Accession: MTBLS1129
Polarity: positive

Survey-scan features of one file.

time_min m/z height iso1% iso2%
4.03 695.177 4.8e4 94 -
4.03 694.688 4.7e4 - -
4.03 559.358 3.2e4 - -
4.03 555.551 3.1e4 - -
4.03 706.933 2.8e4 - -
4.03 564.154 2.4e4 - -
4.03 565.347 2.4e4 - -
4.03 555.753 2.0e4 - -
4.03 689.930 2.0e4 - -
4.03 556.541 1.7e4 - -
4.03 696.923 1.6e4 - -
4.03 555.348 1.6e4 - -
4.03 700.684 1.6e4 132 -
4.03 689.676 1.4e4 108 -
4.03 569.353 1.3e4 - -
4.03 555.952 1.0e4 - -
4.03 701.439 9.9e3 - -
4.03 943.577 8.0e3 - -
4.03 699.658 6.0e3 - -
4.03 548.737 6.0e3 - -
4.03 706.181 5.5e4 96 -
4.03 705.698 5.2e4 - -
4.03 569.749 4.3e4 - -
4.03 568.162 4.3e4 - -
4.03 935.561 3.8e4 121 -
4.03 564.354 3.7e4 - -
4.03 569.948 3.1e4 - -
4.03 569.156 3.1e4 36 -
4.03 707.677 3.1e4 - -
4.03 564.558 2.8e4 - -
4.03 700.936 2.8e4 - -
4.03 707.425 1.9e4 104 -
4.03 565.550 1.8e4 55 -
4.03 565.149 1.6e4 - -
4.03 937.552 1.3e4 - -
4.03 239.966 1.2e4 - -
4.03 570.730 1.1e4 - -
4.03 580.952 1.1e4 - -
4.03 590.155 1.1e4 - -
4.03 937.882 8.4e3 - -
4.03 563.148 8.2e3 - -
4.03 836.130 8.1e3 - -
4.03 554.143 8.0e3 - -
4.03 923.212 6.8e3 - -
4.03 670.413 6.7e3 - -
4.03 708.912 5.8e3 - -
4.04 950.239 4.5e4 126 -
4.04 578.755 4.2e4 - -
4.04 578.353 4.1e4 - -
4.04 577.958 4.0e4 - -
4.04 573.362 3.6e4 - -
4.04 717.941 3.2e4 75 -
4.04 935.567 3.2e4 146 -
4.04 572.961 2.9e4 - -
4.04 711.942 2.7e4 - -
4.04 573.950 2.1e4 - -
4.04 574.354 2.0e4 - -
4.04 578.953 1.9e4 - -
4.04 711.692 1.9e4 120 -
4.04 573.564 1.8e4 - -
4.04 589.955 1.6e4 - -
4.04 589.756 1.4e4 - -
4.04 578.154 1.4e4 - -
4.04 951.892 1.1e4 155 -
4.04 562.945 1.1e4 - -
4.04 721.668 9.8e3 - -
4.04 572.148 9.6e3 - -
4.04 724.442 9.4e3 - -
4.04 581.535 9.0e3 - -
4.04 708.178 8.6e3 - -
4.04 710.166 8.5e3 - -
4.04 692.420 7.8e3 - -
4.04 557.743 7.4e3 - -
4.04 570.930 7.1e3 - -
4.04 708.661 6.1e3 - -
4.04 586.766 4.7e4 - -
4.04 964.915 4.6e4 143 -
4.04 722.949 3.1e4 - -
4.04 581.763 3.1e4 - -
4.04 585.972 3.0e4 - -
4.04 718.685 3.0e4 - -
4.04 582.367 2.6e4 - -
4.04 577.161 2.5e4 - -
4.04 574.150 2.4e4 - -
4.04 582.758 2.2e4 - -
4.04 587.759 1.8e4 - -
4.04 598.759 1.8e4 - -
4.04 566.347 1.6e4 - -
4.04 575.355 1.6e4 - -
4.04 571.748 1.2e4 - -
4.04 579.533 1.2e4 - -
4.04 953.866 1.1e4 - -
4.04 970.570 1.1e4 - -
4.04 712.444 1.0e4 - -
4.04 955.899 1.0e4 - -
4.04 579.331 9.8e3 - -
4.04 583.356 8.4e3 - -
4.04 719.668 8.0e3 - -
4.04 712.917 6.8e3 - -
4.04 970.906 6.7e3 - -
